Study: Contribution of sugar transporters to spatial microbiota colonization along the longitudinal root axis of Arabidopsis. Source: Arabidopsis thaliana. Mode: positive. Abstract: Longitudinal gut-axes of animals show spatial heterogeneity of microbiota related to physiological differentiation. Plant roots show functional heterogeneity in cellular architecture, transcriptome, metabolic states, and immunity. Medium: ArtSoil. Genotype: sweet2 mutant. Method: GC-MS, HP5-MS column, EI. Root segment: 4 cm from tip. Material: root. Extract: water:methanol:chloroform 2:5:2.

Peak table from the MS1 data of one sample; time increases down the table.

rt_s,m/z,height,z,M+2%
1365,129.0,4.1e3,-,-
1365,264.1,3.4e3,-,-
1365,362.2,3.0e3,-,-
1365,271.0,2.4e3,1,-
1365,203.0,1.3e3,-,-
1365,218.0,4.2e3,-,-
1365,257.0,1.5e3,-,-
1365,363.1,1.2e3,1,-
1365,305.0,1.1e3,-,-
1366,232.0,1.4e3,-,-
1368,156.0,1.9e3,-,-
1372,417.0,2.0e3,-,-
1372,266.0,1.9e3,-,-
1372,265.0,5.5e3,-,-
1372,371.1,2.7e3,-,-
1372,489.1,1.9e3,1,-
1372,87.0,1.8e3,-,-
1372,413.0,1.4e3,-,-
1373,267.0,9.5e3,-,-
1373,415.0,6.0e3,1,-
1373,401.0,5.8e3,1,-
1373,370.1,4.6e3,-,-
1373,205.0,4.1e3,-,-
1373,268.0,3.0e3,-,-
1373,399.0,2.8e3,1,-
1373,145.0,2.7e3,-,-
1373,475.0,1.8e3,-,-
1373,325.9,1.7e3,-,-
1373,299.0,1.6e3,-,-
1373,460.9,1.6e3,1,-
1373,505.1,6.3e3,1,19
1373,325.0,3.7e3,-,-
1373,279.0,3.3e3,-,-
1373,339.0,3.0e3,1,-
1373,280.1,2.0e3,-,-
1373,219.0,2.0e3,-,-
1373,577.2,1.4e3,-,-
1373,327.9,2.5e3,-,-
1373,403.0,2.1e3,-,-
1373,353.0,1.5e3,-,-
